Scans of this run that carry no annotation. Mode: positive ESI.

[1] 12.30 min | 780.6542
mz,intensity
255.232,100
283.264,17
780.656,16
256.235,11
297.278,7
777.614,5
778.667,5
207.138,5
282.709,4
151.114,4

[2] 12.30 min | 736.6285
mz,intensity
255.232,100
283.263,28
256.236,16
733.565,13
297.278,12
505.339,11
117.093,11
734.583,11
115.075,10
291.220,9

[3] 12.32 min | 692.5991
mz,intensity
255.231,100
283.261,55
297.280,19
667.446,16
689.531,15
284.268,15
256.237,15
689.469,10
109.101,10
133.084,10

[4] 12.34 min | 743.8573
mz,intensity
741.578,100
447.292,47
233.177,41
505.331,32
679.451,32
175.132,31
438.281,30
737.498,27
621.416,25
467.313,24

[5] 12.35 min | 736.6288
mz,intensity
255.229,100
736.620,13
256.226,13
283.264,12
117.091,11
175.133,10
297.280,9
233.176,8
481.333,8
285.266,7

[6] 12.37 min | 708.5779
mz,intensity
365.133,100
708.586,67
366.137,35
361.236,16
297.170,16
279.157,14
362.249,14
183.100,14
199.153,13
195.106,13

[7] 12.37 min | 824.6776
mz,intensity
255.230,100
822.561,15
822.645,15
256.235,15
821.653,14
821.693,13
216.923,12
297.276,12
387.320,12
107.125,11

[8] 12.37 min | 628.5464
mz,intensity
283.260,100
345.238,55
319.183,19
343.221,16
355.280,13
317.171,12
383.309,11
384.319,9
123.117,8
346.239,8

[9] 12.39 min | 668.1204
mz,intensity
668.121,100
447.293,89
665.560,83
389.252,77
621.417,69
563.372,62
438.286,61
664.560,60
380.245,60
505.330,50

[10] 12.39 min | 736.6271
mz,intensity
255.231,100
256.237,22
283.264,17
297.278,11
736.618,7
734.585,5
733.572,4
233.171,4
456.309,4
175.127,4

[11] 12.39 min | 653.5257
mz,intensity
337.105,100
653.524,52
369.241,30
338.109,27
651.546,20
345.246,13
309.282,9
549.479,9
123.118,8
343.208,8

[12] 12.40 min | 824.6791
mz,intensity
255.232,100
256.237,23
824.673,15
822.575,12
283.261,11
822.666,10
779.580,9
468.314,8
109.103,7
821.647,7

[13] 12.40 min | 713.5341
mz,intensity
713.533,100
401.230,100
710.588,28
215.015,24
711.578,24
309.282,18
402.246,17
203.173,14
371.258,14
667.776,14

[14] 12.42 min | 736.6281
mz,intensity
255.231,100
283.262,15
256.233,11
175.135,8
297.277,6
117.089,6
733.573,5
157.119,5
187.144,5
226.951,4

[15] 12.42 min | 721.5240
mz,intensity
721.522,100
609.397,57
283.263,29
719.567,14
411.366,14
719.513,12
411.250,12
201.161,11
610.405,11
525.334,11

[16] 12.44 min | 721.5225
mz,intensity
721.521,100
609.399,21
667.464,20
719.559,17
667.785,16
719.514,15
283.259,15
385.228,15
125.096,15
187.144,14

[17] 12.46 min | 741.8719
mz,intensity
739.602,100
175.131,89
233.174,66
505.335,64
117.090,59
447.287,49
157.121,46
621.414,45
273.189,43
467.310,40

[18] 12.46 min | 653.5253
mz,intensity
337.103,100
653.532,73
369.239,24
651.549,15
355.287,15
373.236,12
311.196,12
256.241,9
338.109,9
119.085,8

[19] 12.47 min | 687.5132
mz,intensity
687.507,100
403.246,74
685.532,42
667.459,42
667.789,32
345.201,23
405.257,23
297.283,20
283.261,19
339.334,18

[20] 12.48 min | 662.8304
mz,intensity
175.133,100
233.173,93
447.291,70
505.333,70
117.091,62
389.250,61
563.376,59
186.123,56
621.415,44
157.121,42

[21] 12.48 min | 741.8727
mz,intensity
739.600,100
233.173,79
175.132,78
447.286,72
283.260,64
496.328,59
563.376,47
99.080,45
525.349,41
115.078,37

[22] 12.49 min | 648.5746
mz,intensity
255.231,100
337.106,66
283.262,17
256.237,14
338.107,10
297.280,10
645.498,8
319.185,8
496.332,8
203.142,7

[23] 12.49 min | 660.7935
mz,intensity
309.278,100
175.132,65
233.173,56
117.090,44
505.332,36
291.217,34
621.418,32
447.294,28
563.376,28
310.282,26

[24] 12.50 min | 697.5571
mz,intensity
697.558,100
695.583,24
255.235,8
411.251,7
387.253,7
560.501,6
256.234,6
133.084,5
257.241,5
633.497,5

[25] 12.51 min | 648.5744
mz,intensity
337.104,100
255.230,39
338.105,17
256.233,7
283.263,6
367.224,6
307.189,5
297.278,5
251.130,5
293.178,5

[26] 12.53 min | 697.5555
mz,intensity
697.559,100
695.576,23
560.501,10
255.235,6
633.497,6
561.505,6
413.267,6
207.134,4
413.298,4
411.241,4

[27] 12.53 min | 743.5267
mz,intensity
741.587,100
175.133,38
157.123,28
737.503,27
117.090,26
621.416,26
505.331,26
740.606,21
679.459,20
233.173,18

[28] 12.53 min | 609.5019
mz,intensity
609.505,100
299.162,37
301.182,17
327.189,15
607.538,15
325.209,14
151.113,11
309.274,10
311.204,10
209.157,9

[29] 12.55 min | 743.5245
mz,intensity
741.588,100
117.090,36
175.135,35
679.454,31
737.503,30
447.292,26
743.531,24
233.177,23
389.253,22
467.310,21

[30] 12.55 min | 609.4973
mz,intensity
609.504,100
311.204,14
607.526,9
329.208,8
325.206,7
607.456,7
189.124,7
351.244,7
278.178,7
256.243,6

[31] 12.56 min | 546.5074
mz,intensity
283.264,100
284.260,19
227.198,12
337.107,10
161.020,9
147.110,8
333.938,7
124.052,7
328.991,7
133.097,6

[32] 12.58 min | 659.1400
mz,intensity
309.278,100
317.170,54
447.292,28
657.503,27
175.131,22
621.413,19
656.530,17
505.334,15
310.272,15
117.092,15

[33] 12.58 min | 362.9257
mz,intensity
163.073,100
105.033,89
243.094,24
106.034,21
226.949,17
164.080,14
225.129,13
194.074,12
241.272,11
361.215,11

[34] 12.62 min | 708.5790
mz,intensity
365.133,100
639.489,35
708.583,26
366.135,23
361.233,23
667.788,18
607.389,17
551.335,15
663.448,12
153.092,11

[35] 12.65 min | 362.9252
mz,intensity
163.075,100
105.034,72
164.078,67
243.099,29
158.981,20
109.105,17
158.963,14
361.341,14
90.973,12
135.080,12

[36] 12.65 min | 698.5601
mz,intensity
698.560,100
695.580,63
696.579,45
307.263,27
283.264,21
695.521,15
385.232,13
197.010,10
560.499,9
680.603,9

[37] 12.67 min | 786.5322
mz,intensity
124.087,100
307.262,15
125.086,14
783.581,13
783.639,9
784.637,9
184.072,9
473.330,4
441.382,4
421.288,4

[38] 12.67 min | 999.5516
mz,intensity
337.103,100
338.108,26
686.435,13
685.437,8
997.723,2

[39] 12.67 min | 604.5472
mz,intensity
255.230,100
256.232,46
283.264,22
365.128,11
601.471,8
366.140,7
284.268,7
163.075,6
137.103,6
207.107,6

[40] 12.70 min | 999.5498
mz,intensity
337.104,100
338.108,22
685.436,11
686.436,6

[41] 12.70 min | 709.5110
mz,intensity
551.329,100
607.390,96
495.265,93
365.134,75
663.453,63
552.330,44
608.396,36
297.168,34
707.579,29
664.451,24

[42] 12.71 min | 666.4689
mz,intensity
607.389,100
663.454,76
608.393,61
551.327,53
447.291,45
175.132,45
664.456,43
621.417,39
563.376,39
233.173,37

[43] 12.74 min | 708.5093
mz,intensity
607.385,100
551.326,97
663.449,81
365.133,75
495.261,57
608.392,57
552.333,29
706.576,20
687.421,20
664.456,19

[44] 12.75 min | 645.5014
mz,intensity
255.229,100
319.185,47
283.261,25
643.489,13
307.184,10
642.484,9
183.171,9
309.278,8
505.343,7
339.321,6

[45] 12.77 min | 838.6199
mz,intensity
836.630,100
311.291,99
836.698,91
835.587,85
175.131,84
835.654,71
563.377,66
215.159,65
233.173,61
489.412,61

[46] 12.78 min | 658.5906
mz,intensity
309.275,100
317.172,63
311.293,31
310.283,24
343.223,22
655.535,19
345.206,13
283.259,13
447.291,13
656.527,12

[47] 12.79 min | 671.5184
mz,intensity
668.460,100
667.782,91
671.513,66
669.509,59
309.279,56
387.252,34
385.229,33
668.115,23
359.217,23
668.797,22

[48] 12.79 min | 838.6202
mz,intensity
836.715,100
835.639,34
447.281,33
836.607,32
312.311,30
621.425,27
117.090,27
215.167,24
176.127,24
430.903,23

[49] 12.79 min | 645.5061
mz,intensity
255.227,100
319.183,80
645.504,27
283.261,27
307.190,26
251.123,18
297.273,14
643.519,11
310.291,10
329.209,10

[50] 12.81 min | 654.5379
mz,intensity
654.532,100
337.103,95
651.546,40
338.105,38
317.170,30
652.560,29
283.257,18
372.254,16
309.280,14
369.242,11

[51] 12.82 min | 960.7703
mz,intensity
309.278,100
310.279,43
960.759,15
286.186,11
958.680,9
201.022,9
226.949,9
107.084,8
443.352,8
441.355,8

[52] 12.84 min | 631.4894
mz,intensity
283.263,100
319.187,45
284.269,39
631.489,35
320.195,25
629.505,21
347.222,20
629.431,15
309.281,15
345.234,15

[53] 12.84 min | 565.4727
mz,intensity
565.477,100
158.963,24
325.189,13
295.200,11
299.222,9
227.139,9
563.543,8
563.450,8
109.100,8
243.131,8

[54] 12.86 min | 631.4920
mz,intensity
319.187,100
283.260,59
631.484,39
320.188,31
347.215,20
629.487,16
317.172,15
383.306,14
226.949,13
284.271,12

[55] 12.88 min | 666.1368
mz,intensity
663.551,100
664.551,84
233.174,69
505.334,56
447.294,40
175.130,37
117.090,27
389.244,27
115.072,26
365.136,26

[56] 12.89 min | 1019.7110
mz,intensity
1016.731,100
1016.227,76
1019.716,72
1017.237,51
1017.738,37
1018.192,27
737.489,23
175.129,19
853.579,17
352.894,15

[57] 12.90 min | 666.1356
mz,intensity
663.550,100
664.554,80
621.420,47
663.451,44
117.090,42
365.131,34
447.293,33
505.335,30
175.131,29
563.383,28

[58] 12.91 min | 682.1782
mz,intensity
663.454,100
365.136,78
607.386,59
233.174,57
337.105,51
664.459,50
175.130,42
447.293,38
366.138,36
117.091,34

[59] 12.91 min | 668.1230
mz,intensity
665.566,100
668.126,98
447.292,76
117.091,49
325.199,48
226.948,47
621.419,46
365.127,43
505.333,41
467.320,40

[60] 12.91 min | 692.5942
mz,intensity
283.262,100
297.280,61
255.229,37
397.270,24
689.526,21
379.257,20
667.788,17
690.531,16
151.113,15
380.285,15

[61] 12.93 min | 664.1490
mz,intensity
447.293,100
607.389,85
233.173,76
661.534,75
186.121,58
175.133,56
551.329,44
505.332,42
608.392,41
409.263,40

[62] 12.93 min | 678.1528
mz,intensity
365.137,100
663.452,67
337.105,45
607.393,33
233.176,20
366.139,16
175.131,14
664.462,13
551.331,10
676.526,10

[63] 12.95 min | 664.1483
mz,intensity
389.245,100
607.385,84
661.538,83
226.951,80
325.196,70
621.414,60
662.541,60
117.092,58
311.289,57
608.397,50

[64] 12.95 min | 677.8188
mz,intensity
365.135,100
663.450,40
337.103,33
607.388,22
551.329,17
233.173,14
366.139,14
175.134,14
226.949,10
675.504,10

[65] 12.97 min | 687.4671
mz,intensity
685.434,100
687.470,74
409.266,51
563.377,50
175.132,47
447.295,47
685.536,44
389.247,42
621.415,38
233.174,37

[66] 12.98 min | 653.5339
mz,intensity
337.104,100
653.532,77
651.555,23
338.108,22
195.104,9
295.191,7
327.192,7
371.254,7
277.175,7
255.223,7

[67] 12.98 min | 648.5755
mz,intensity
337.103,100
255.229,79
256.238,18
283.261,18
297.274,17
338.107,12
309.280,8
133.088,8
284.265,7
409.267,7

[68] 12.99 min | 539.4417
mz,intensity
227.140,100
539.443,41
228.143,23
175.001,6
482.531,6
109.101,5
133.063,5
179.076,5
537.457,5
205.158,5

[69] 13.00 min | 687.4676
mz,intensity
687.466,100
447.291,66
117.090,63
685.435,59
563.379,55
389.250,55
438.284,51
505.332,48
685.534,43
679.460,41

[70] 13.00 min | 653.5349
mz,intensity
337.104,100
653.530,51
651.539,19
338.107,12
183.102,8
317.173,8
343.223,8
151.112,6
499.408,5
283.255,5

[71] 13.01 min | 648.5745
mz,intensity
337.103,100
255.231,75
283.259,24
297.276,13
338.105,12
256.234,9
393.278,6
305.194,5
284.259,5
242.223,4

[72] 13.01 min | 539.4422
mz,intensity
227.139,100
228.142,28
539.439,25
145.102,4
283.279,4
281.024,4
436.197,4
149.131,4
282.273,3
163.111,3

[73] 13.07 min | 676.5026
mz,intensity
365.135,100
337.106,44
673.533,20
447.295,19
233.171,16
505.329,13
366.140,11
175.131,10
621.426,10
338.109,10

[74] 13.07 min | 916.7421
mz,intensity
309.278,100
916.749,20
310.281,20
913.701,13
629.433,11
914.681,9
226.955,9
125.061,8
365.138,7
227.126,6

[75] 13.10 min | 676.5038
mz,intensity
365.136,100
337.103,44
175.134,20
366.138,16
673.544,13
117.090,12
291.218,9
447.289,9
525.356,7
563.373,7

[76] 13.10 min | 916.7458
mz,intensity
309.279,100
916.738,42
310.281,39
337.104,18
311.286,17
913.687,16
226.947,15
914.705,12
365.139,12
914.644,9

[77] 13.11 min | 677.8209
mz,intensity
365.135,100
337.105,53
117.090,27
175.130,21
366.140,20
233.174,19
291.217,12
157.121,11
505.328,9
621.419,8

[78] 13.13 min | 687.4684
mz,intensity
687.470,100
679.459,59
447.291,56
186.123,55
621.418,49
409.264,49
505.333,46
438.287,45
563.373,44
467.308,42

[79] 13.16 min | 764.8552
mz,intensity
764.855,100
186.122,72
175.133,69
447.294,56
621.406,55
563.378,54
117.091,45
389.249,43
737.507,42
679.453,42

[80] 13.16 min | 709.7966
mz,intensity
365.135,100
687.136,52
686.795,52
687.466,44
366.144,22
707.595,14
688.145,13
431.319,10
687.802,10
706.605,9

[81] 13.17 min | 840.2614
mz,intensity
838.638,100
226.951,29
430.906,23
796.543,22
175.130,20
680.617,20
505.328,20
837.725,19
837.636,17
206.139,16

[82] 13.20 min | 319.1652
mz,intensity
319.166,100
213.114,32
237.112,20
236.101,11
148.085,9
261.106,9
185.088,8
177.112,7
245.129,6
131.059,5

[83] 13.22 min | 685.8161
mz,intensity
175.130,100
447.294,92
117.090,83
233.174,64
679.458,62
505.331,55
563.374,49
621.420,42
157.121,40
389.249,38

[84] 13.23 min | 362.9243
mz,intensity
163.076,100
158.964,71
90.975,62
105.035,59
164.074,44
226.951,34
264.143,25
139.111,22
361.199,22
135.083,19

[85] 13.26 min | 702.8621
mz,intensity
226.950,100
184.073,36
158.963,27
362.937,12
90.976,6
563.375,6
337.282,6
363.927,5
563.500,5
430.907,5

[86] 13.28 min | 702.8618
mz,intensity
226.950,100
184.074,28
365.132,22
362.925,15
430.918,12
294.934,11
90.977,10
227.953,6
363.917,6
133.092,5

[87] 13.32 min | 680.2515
mz,intensity
365.133,100
337.103,31
366.137,20
338.109,7
291.213,3
115.072,3
367.139,3
175.130,2
216.166,2
99.081,2

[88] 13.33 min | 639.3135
mz,intensity
325.198,100
337.105,68
338.104,12
326.202,11
290.950,8
596.751,8
323.191,8
292.905,7
490.713,7
456.836,7

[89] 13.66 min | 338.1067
mz,intensity
338.105,100
105.032,65
253.014,43
212.983,37
296.152,31
308.892,30
220.872,29
230.992,27
210.894,26
292.918,26

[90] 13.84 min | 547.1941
mz,intensity
337.102,100
151.983,11
115.959,10
463.947,10
338.108,10
490.144,9
431.509,7
347.999,7
475.776,7
492.863,6

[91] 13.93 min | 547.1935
mz,intensity
337.102,100
115.960,21
338.107,17
133.970,11
432.983,8
424.496,8
415.004,8
512.845,7
386.870,6
496.464,6

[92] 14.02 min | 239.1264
mz,intensity
105.033,100
110.974,11
149.979,10
106.036,10
177.117,10
121.965,9
154.907,9
77.035,8
208.970,8
95.046,8

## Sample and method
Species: Homo sapiens
Instrument: maXis
Study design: Swab samples from pediatric cystic fibrosis patients were profiled by LC-MS/MS for metabolomics.
Sample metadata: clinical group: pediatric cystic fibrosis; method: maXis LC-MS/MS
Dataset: Pediatric CF samples
